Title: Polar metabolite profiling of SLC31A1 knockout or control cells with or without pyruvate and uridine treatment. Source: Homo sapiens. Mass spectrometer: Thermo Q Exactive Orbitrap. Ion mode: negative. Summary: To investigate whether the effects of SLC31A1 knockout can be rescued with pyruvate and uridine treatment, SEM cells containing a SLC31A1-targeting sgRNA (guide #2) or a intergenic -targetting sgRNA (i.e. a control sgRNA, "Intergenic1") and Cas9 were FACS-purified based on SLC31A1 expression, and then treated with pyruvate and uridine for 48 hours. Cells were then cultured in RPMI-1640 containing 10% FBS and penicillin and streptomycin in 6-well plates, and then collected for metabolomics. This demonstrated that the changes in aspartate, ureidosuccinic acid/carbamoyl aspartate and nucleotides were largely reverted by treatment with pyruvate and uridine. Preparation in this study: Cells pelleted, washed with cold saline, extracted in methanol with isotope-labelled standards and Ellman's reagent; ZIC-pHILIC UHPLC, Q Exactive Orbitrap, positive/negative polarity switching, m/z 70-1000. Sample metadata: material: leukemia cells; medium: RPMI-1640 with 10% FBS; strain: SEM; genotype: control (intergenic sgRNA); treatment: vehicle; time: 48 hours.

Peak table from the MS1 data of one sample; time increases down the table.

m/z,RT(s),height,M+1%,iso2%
497.056,639,1.1e5,-,-
228.984,639,1.1e5,-,-
511.075,639,1.1e5,-,-
423.251,639,1.1e5,-,-
199.170,639,9.9e4,-,-
335.062,639,9.0e4,-,-
647.007,639,8.5e4,39,-
452.076,639,8.3e4,-,-
390.955,639,8.3e4,-,-
466.090,639,8.3e4,-,-
467.046,639,8.3e4,-,-
290.008,639,7.8e4,-,-
135.073,641,6.1e5,-,-
207.005,641,3.2e5,-,-
207.023,641,3.1e5,-,-
332.063,641,1.8e5,-,-
289.033,641,1.4e5,-,-
138.986,641,9.3e4,-,-
244.971,641,7.3e4,-,-
456.993,642,7.1e5,20,-
279.053,642,4.7e5,-,-
422.977,642,2.4e5,-,-
534.969,642,2.0e5,27,-
527.069,642,9.6e4,-,-
423.101,642,9.1e4,-,-
99.009,642,1.0e6,-,-
311.062,642,8.3e5,-,-
291.036,642,2.4e5,-,-
317.052,642,1.7e5,-,-
229.036,642,1.1e5,-,-
227.202,642,1.1e5,-,-
352.042,642,8.9e4,-,-
154.995,642,8.8e4,-,-
237.092,642,8.3e4,-,-
364.072,644,8.6e4,-,-
135.036,644,1.1e6,-,-
282.021,644,3.9e5,-,-
134.047,644,1.4e5,-,-
208.047,644,1.1e5,-,-
86.025,644,1.1e5,-,-
115.076,644,1.0e5,-,-
735.984,644,7.5e4,-,-
378.037,645,7.9e5,-,-
445.063,645,1.3e5,16,-
362.042,645,5.8e5,-,-
505.989,645,5.4e5,-,-
257.982,645,2.7e5,-,-
439.092,645,1.3e5,-,-
143.071,645,1.0e5,-,-
120.999,645,9.8e4,-,-
197.912,645,9.6e4,-,-
288.976,645,8.4e4,-,-
259.985,645,7.6e4,-,-
288.918,645,7.5e4,-,-
263.976,645,7.4e4,-,-
154.004,647,1.6e5,-,-
176.020,647,1.5e5,-,-
312.066,647,1.2e5,-,-
385.026,647,7.3e4,-,-
317.016,648,2.0e5,-,-
135.025,648,7.4e5,-,-
323.029,648,3.1e5,6,-
633.001,648,1.7e5,21,-
291.084,648,1.6e5,-,-
381.038,648,1.1e5,-,-
807.002,648,1.1e5,-,-
185.009,648,9.9e4,-,-
185.112,648,7.1e4,-,-
372.004,648,7.1e4,-,-
363.068,650,5.0e5,-,-
527.958,650,2.5e5,20,-
424.964,650,9.7e4,-,-
578.961,650,9.2e4,-,-
462.061,650,9.0e4,-,-
78.959,650,3.6e5,-,-
364.041,650,3.2e5,-,-
263.475,650,2.4e5,-,-
104.035,650,1.3e5,-,-
237.125,650,1.1e5,-,-
135.056,650,1.1e5,-,-
355.052,650,1.1e5,-,-
611.021,650,1.0e5,-,-
129.039,650,8.0e4,-,-
534.996,650,8.0e4,-,-
113.036,650,7.8e4,-,-
353.009,650,7.2e4,-,-
135.035,652,6.5e5,-,-
254.991,652,2.1e5,-,-
154.995,652,9.9e4,-,-
130.015,652,9.9e4,-,-
359.990,652,8.0e4,-,-
149.046,652,7.9e4,-,-
156.996,652,7.6e4,-,-
170.010,652,7.4e4,-,-
461.058,653,4.7e5,-,-
309.047,653,8.7e5,-,-
189.021,653,1.9e5,-,-
153.990,653,1.4e5,-,-
114.020,653,9.9e4,-,-
424.055,653,9.4e4,-,-
115.040,653,8.9e4,-,-
174.041,653,8.7e4,-,-
453.033,653,8.1e4,-,-
166.055,653,7.8e4,-,-
244.971,653,7.5e4,-,-
106.996,655,1.1e6,-,-
135.038,655,2.7e5,-,-
431.084,655,2.4e5,-,-
249.025,655,1.3e5,-,-
146.025,655,1.3e5,-,-
289.116,655,1.3e5,-,-
135.043,655,1.2e5,-,-
179.020,655,1.1e5,-,-
234.062,655,1.0e5,-,-
391.053,655,8.6e4,-,-
442.976,655,8.0e4,-,-
506.993,655,7.8e4,-,-
88.988,656,1.2e6,-,-
99.009,656,9.4e5,-,-
132.030,656,9.2e5,-,-
362.052,656,8.5e5,14,-
175.036,656,7.0e5,-,-
275.041,656,6.7e5,-,-
335.075,656,3.0e5,14,-
197.977,656,2.7e5,-,-
477.070,656,2.1e5,17,-
483.044,656,2.0e5,-,-
570.074,656,1.8e5,-,-
479.105,656,1.7e5,-,-
417.068,656,1.7e5,-,-
329.052,656,1.6e5,-,-
135.021,656,1.5e5,-,-
319.045,656,1.4e5,-,-
169.014,656,1.3e5,-,-
197.999,656,1.2e5,-,-
347.062,656,1.2e5,-,-
310.050,656,1.2e5,-,-
539.125,656,1.1e5,34,-
185.112,656,7.9e4,-,-
353.053,656,7.7e4,-,-
188.982,656,7.0e4,-,-
299.041,657,2.4e5,20,-
241.012,658,3.5e5,11,-
87.009,659,5.9e5,-,-
281.052,659,3.1e5,-,-
135.045,659,9.3e4,-,-
437.006,659,7.9e4,-,-
345.047,659,7.0e4,-,-
259.023,659,7.0e4,-,-
263.041,661,3.0e5,-,-
357.047,661,1.9e5,-,-
135.013,661,1.1e5,-,-
197.913,661,1.1e5,-,-
99.020,661,8.5e4,-,-
571.079,661,7.3e4,-,-
495.080,661,7.1e4,-,-
451.073,662,7.4e5,18,-
342.077,662,3.0e5,-,-
72.993,662,2.6e5,-,-
135.073,662,1.8e5,-,-
135.039,662,1.3e5,-,-
112.999,662,9.7e4,-,-
421.042,662,7.3e4,-,-
433.063,663,1.9e5,-,-
88.988,664,1.1e6,-,-
87.009,664,5.4e5,-,-
505.084,664,2.1e5,-,-
285.073,664,1.8e5,18,-
557.082,664,1.8e5,23,-
177.041,664,1.0e5,-,-
201.004,664,9.6e4,-,-
161.026,664,9.0e4,-,-
134.046,664,9.0e4,-,-
152.035,664,8.2e4,-,-
303.084,665,5.0e5,-,-
206.031,665,1.5e5,-,-
171.103,665,1.3e5,-,-
118.994,665,1.1e5,-,-
435.115,665,9.7e4,-,-
121.041,665,8.4e4,-,-
154.007,665,8.4e4,-,-
343.078,665,7.5e4,-,-
166.054,665,7.4e4,-,-
334.011,667,1.1e6,-,-
246.990,667,3.8e5,-,-
149.009,667,8.7e5,-,-
343.031,667,3.2e5,19,-
263.022,667,2.9e5,-,-
184.986,667,2.3e5,-,-
154.003,667,1.9e5,-,-
153.991,667,1.8e5,-,-
368.978,667,1.2e5,11,-
365.018,667,1.0e5,-,-
139.004,667,1.0e5,-,-
134.025,667,9.5e4,-,-
519.100,667,7.8e4,-,-
291.017,668,3.1e5,15,-
403.015,668,2.3e5,-,-
235.046,668,1.8e5,-,-
541.085,668,1.2e5,-,-
245.994,668,1.1e5,-,-
123.056,668,9.2e4,-,-
425.073,668,7.5e4,-,-
114.056,668,7.1e4,-,-
231.051,670,8.3e4,-,-
610.037,670,1.6e5,23,-
174.041,670,7.0e4,-,-
523.074,671,1.2e5,-,-
108.004,671,3.4e5,-,-
127.999,671,1.7e5,-,-
422.038,671,1.1e5,-,-
295.031,671,1.0e5,-,-
239.004,671,1.0e5,-,-
404.028,671,1.0e5,-,-
319.067,671,7.7e4,-,-
112.004,671,7.4e4,-,-
525.054,671,7.2e4,-,-
265.057,673,2.4e5,-,-
99.009,673,7.8e5,-,-
291.053,673,2.3e5,-,-
135.072,673,1.6e5,-,-
168.981,673,1.3e5,-,-
322.045,673,1.1e5,-,-
419.084,673,8.0e4,-,-
112.040,673,7.5e4,-,-
290.021,674,7.2e4,-,-
145.014,675,1.6e6,-,-
483.044,675,3.9e5,15,-
426.070,675,3.3e5,16,-
365.036,675,2.7e5,14,-
197.911,675,1.2e5,-,-
185.987,675,1.2e5,-,-
197.974,675,1.2e5,-,-
395.027,675,1.1e5,-,-
482.047,675,9.9e4,-,-
289.057,675,8.0e4,-,-
99.020,675,7.0e4,-,-
108.004,676,3.6e5,-,-
339.058,676,3.6e5,14,-
157.014,676,8.6e4,-,-
140.035,676,7.3e4,-,-
279.036,678,1.6e6,12,-
285.025,678,7.2e5,13,-
193.035,678,4.1e5,-,-
100.988,678,2.7e5,-,-
134.047,678,1.1e5,-,-
495.044,678,1.1e5,-,-
179.020,678,1.1e5,-,-
143.072,678,1.0e5,-,-
154.047,678,9.5e4,-,-
406.044,678,8.1e4,-,-
424.042,679,5.3e5,-,-
337.022,679,3.7e5,11,-
439.034,679,1.9e5,-,-
336.026,679,1.0e5,-,-
485.059,679,3.3e5,21,6
380.052,679,2.4e5,-,-
295.068,679,2.0e5,-,-
153.991,679,1.8e5,-,-
417.052,679,1.6e5,-,-
126.020,679,1.4e5,-,-
744.088,679,1.3e5,-,-
497.059,679,1.1e5,-,-
440.998,679,9.4e4,-,-
353.054,679,9.1e4,-,-
441.069,679,8.4e4,-,-
237.025,680,1.0e5,-,-
371.539,680,9.5e4,-,-
484.064,680,7.2e4,-,-
87.009,681,9.0e5,-,-
426.042,681,3.1e5,-,-
197.977,681,2.8e5,-,-
443.014,681,1.7e5,-,-
241.035,681,1.3e5,-,-
107.991,681,8.6e4,-,-
345.047,681,7.5e4,-,-
381.079,681,7.2e4,-,-
362.085,682,1.8e5,-,-
269.040,682,1.1e5,-,-
429.059,682,8.0e4,-,-
145.014,682,1.6e6,8,-
409.099,682,1.2e6,18,-
100.988,682,7.7e5,-,-
301.021,682,3.3e5,15,-
165.046,682,2.3e5,-,-
187.025,682,2.0e5,-,-
165.033,682,1.9e5,-,-
254.991,682,1.8e5,-,-
338.967,682,1.7e5,-,-
467.085,682,1.4e5,-,-
201.041,682,1.2e5,-,-
165.031,682,1.2e5,-,-
171.139,682,1.1e5,-,-
164.984,682,1.0e5,-,-
363.058,682,1.0e5,-,-
461.095,682,9.1e4,-,-
643.120,682,8.6e4,28,-
439.074,682,8.6e4,-,-
439.054,682,8.0e4,-,-
499.055,682,7.4e4,-,-
129.039,682,7.0e4,-,-
245.030,683,2.3e5,-,-
399.058,683,1.2e5,-,-
306.015,684,1.3e6,-,-
381.049,684,1.1e6,16,-
304.996,684,7.7e5,7,-
426.058,684,6.8e5,-,-
263.022,684,3.5e5,-,-
233.011,684,2.6e5,-,-
365.018,684,2.4e5,-,-
336.058,684,2.4e5,-,-
304.000,684,2.0e5,-,-
88.984,684,1.8e5,-,-
261.006,684,1.6e5,-,-
245.011,684,1.6e5,-,-
161.027,684,1.2e5,-,-
209.041,684,1.2e5,-,-
148.033,684,1.2e5,-,-
408.059,684,1.2e5,-,-
262.025,684,1.1e5,-,-
154.948,684,1.1e5,-,-
84.009,684,1.0e5,-,-
168.984,684,9.4e4,-,-
86.025,684,9.3e4,-,-
234.031,684,9.0e4,-,-
345.058,684,8.9e4,-,-
226.932,684,8.7e4,-,-
393.048,684,8.2e4,-,-
251.078,684,8.0e4,-,-
250.950,684,7.1e4,-,-
296.026,684,7.0e4,-,-
148.955,685,1.2e6,-,-
128.968,685,5.8e5,-,-
290.948,685,3.8e5,16,12
112.988,685,2.9e5,-,-
235.027,685,2.7e5,-,-
322.971,685,2.7e5,9,-
340.982,685,2.6e5,8,-
410.991,685,1.9e5,17,12
200.953,685,1.9e5,-,-
418.960,685,1.7e5,-,-
221.939,685,1.7e5,-,-
651.077,685,1.2e5,-,-
439.021,685,1.2e5,-,-
531.033,685,1.1e5,15,-
186.965,685,1.0e5,-,-
397.043,685,7.5e4,-,-
375.058,686,1.2e5,-,-
320.995,686,1.0e5,35,-
88.986,687,1.3e6,-,-
441.050,687,4.5e5,-,-
88.985,687,4.3e5,-,-
204.980,687,1.6e5,-,-
165.034,687,1.5e5,-,-
137.036,687,1.4e5,-,-
202.942,687,1.3e5,-,-
185.082,687,1.2e5,-,-
130.966,687,1.0e5,-,-
149.046,687,7.7e4,-,-
257.982,688,2.5e5,-,-
110.970,688,2.9e5,-,-
132.995,688,2.5e5,-,-
277.018,688,1.6e5,-,-
161.046,688,1.1e5,-,-
170.010,688,8.9e4,-,-
298.917,690,7.9e5,11,6
88.991,690,3.5e5,-,-
321.009,690,2.4e5,-,-
215.056,690,2.4e5,-,-
364.053,690,2.1e5,-,-
200.966,690,1.9e5,-,-
408.047,690,1.6e5,-,-
198.060,690,1.3e5,-,-
410.047,690,9.1e4,22,-
146.046,690,8.3e4,-,-
538.085,690,7.4e4,-,-
273.006,690,7.4e4,-,-
222.944,690,7.2e4,-,-
204.999,691,9.6e5,7,-
87.009,691,6.4e5,-,-
210.973,691,2.8e5,-,-
88.992,691,1.4e5,-,-
235.010,691,1.4e5,-,-
155.035,691,1.4e5,-,-
305.063,693,9.1e4,-,-
611.150,694,1.5e5,25,8
588.077,694,1.1e5,19,-
306.986,694,1.4e6,12,-
203.020,694,9.7e5,7,-
409.044,694,7.2e5,-,-
335.062,694,4.1e5,-,-
138.986,694,3.0e5,-,-
276.988,694,1.1e5,-,-
231.051,694,1.1e5,-,-
166.975,694,9.5e4,-,-
273.062,694,7.2e4,-,-
617.156,696,2.6e5,-,-
288.950,696,1.8e5,30,-
265.020,696,1.7e5,-,-
363.094,696,1.7e5,31,-
